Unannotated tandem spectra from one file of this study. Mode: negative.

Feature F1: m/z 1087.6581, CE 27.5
[83.0502, 1%], [123.0816, 13%], [135.0817, 2%], [173.0970, 1%], [175.1491, 1%], [209.1181, 2%], [269.1909, 9%], [271.2066, 3%], [293.2124, 2%], [315.1962, 100%], [316.1996, 6%]

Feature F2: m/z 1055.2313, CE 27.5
[85.0295, 1%], [107.0139, 4%], [109.0294, 2%], [113.0246, 2%], [121.0295, 3%], [151.0036, 16%], [163.0038, 3%], [178.9985, 8%], [211.0399, 1%], [227.0353, 2%], [229.0501, 1%], [243.0296, 6%], [245.0456, 2%], [254.0231, 1%], [255.0298, 16%], [269.0453, 12%], [271.0247, 34%], [272.0300, 2%], [273.0412, 1%], [283.0250, 2%], [299.0201, 2%], [300.0274, 54%], [301.0351, 82%], [302.0389, 3%], [445.0775, 3%], [591.1354, 100%], [592.1385, 8%], [609.1434, 1%]

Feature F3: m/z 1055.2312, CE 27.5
[85.0295, 2%], [99.0088, 1%], [107.0139, 2%], [113.0244, 2%], [133.0295, 5%], [149.0244, 1%], [151.0037, 4%], [175.0396, 2%], [199.0399, 2%], [217.0501, 1%], [284.0329, 1%], [285.0404, 100%], [286.0439, 5%], [300.0279, 2%], [327.0506, 1%], [429.1766, 1%], [461.0724, 54%], [462.0760, 3%], [463.0858, 2%], [591.2256, 1%]

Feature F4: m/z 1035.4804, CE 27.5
[132.0217, 1%], [145.0295, 12%], [181.0659, 1%], [197.0609, 2%], [198.0685, 3%], [209.0607, 8%], [209.1181, 4%], [210.0685, 16%], [213.0921, 1%], [221.0607, 1%], [225.0559, 2%], [226.0634, 5%], [237.0556, 7%], [238.0634, 20%], [239.0349, 1%], [241.0872, 1%], [253.0869, 15%], [254.0583, 2%], [264.0425, 1%], [269.0818, 3%], [281.0457, 1%], [282.0533, 5%], [297.0766, 100%], [298.0801, 4%]

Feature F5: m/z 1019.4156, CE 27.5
[99.9258, 18%], [116.9286, 100%], [117.0193, 1%], [117.9287, 3%]

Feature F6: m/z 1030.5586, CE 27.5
[76.8854, 12%], [84.9643, 12%], [99.0832, 13%], [99.9255, 20%], [116.9284, 65%], [125.0243, 13%], [223.1326, 14%], [293.2134, 100%], [294.2155, 64%], [295.2183, 36%], [312.9627, 14%], [351.1516, 13%], [408.9481, 13%], [528.1899, 14%], [868.3720, 18%]

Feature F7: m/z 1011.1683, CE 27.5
[107.0139, 2%], [133.0297, 1%], [151.0037, 6%], [163.0033, 1%], [178.9987, 3%], [227.0352, 1%], [243.0297, 6%], [254.0215, 1%], [255.0297, 19%], [271.0246, 40%], [272.0297, 2%], [285.0403, 22%], [299.0201, 1%], [300.0273, 78%], [301.0346, 19%], [302.0374, 1%], [461.0722, 13%], [463.0885, 2%], [505.0985, 100%], [506.1015, 6%]

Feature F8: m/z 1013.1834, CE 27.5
[107.0141, 1%], [109.0297, 1%], [151.0037, 6%], [163.0037, 1%], [178.9984, 3%], [227.0350, 2%], [243.0298, 6%], [254.0217, 2%], [255.0298, 19%], [256.0339, 1%], [271.0247, 37%], [272.0294, 3%], [300.0274, 80%], [301.0342, 23%], [302.0361, 2%], [463.0886, 4%], [505.0987, 100%], [506.1018, 9%], [507.1048, 2%]

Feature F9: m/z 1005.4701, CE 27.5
[106.0425, 1%], [107.0139, 1%], [109.0295, 3%], [123.0089, 2%], [133.0296, 1%], [137.0245, 5%], [149.0245, 1%], [149.9959, 2%], [150.0322, 2%], [151.0037, 2%], [177.0194, 3%], [178.0271, 21%], [209.1183, 7%], [227.1286, 1%], [240.0790, 1%], [255.1026, 2%], [284.0687, 3%], [299.0923, 100%], [300.0956, 4%]

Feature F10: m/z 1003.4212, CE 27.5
[73.0295, 1%], [99.9258, 17%], [114.9343, 1%], [116.9286, 100%], [117.0193, 2%], [117.9287, 2%]

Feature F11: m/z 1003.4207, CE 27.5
[73.0294, 1%], [99.9258, 17%], [114.9341, 1%], [116.9286, 100%], [117.0193, 2%], [117.9287, 3%]

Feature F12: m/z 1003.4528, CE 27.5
[145.0295, 11%], [181.0658, 1%], [197.0602, 2%], [198.0687, 3%], [209.0607, 8%], [209.1181, 8%], [210.0685, 16%], [213.0922, 1%], [221.0604, 1%], [223.0400, 1%], [225.0553, 1%], [226.0635, 4%], [227.1289, 2%], [237.0555, 7%], [238.0633, 19%], [241.0869, 1%], [253.0868, 15%], [254.0580, 2%], [264.0424, 1%], [269.0816, 3%], [281.0445, 1%], [282.0531, 5%], [297.0765, 100%], [298.0798, 5%], [327.2175, 2%]

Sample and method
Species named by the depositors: Biancaea decapetala
Mass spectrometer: Q Exactive
Data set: Reference metabolome of Biancaea decapetala, several tissues, redundant spectra removed
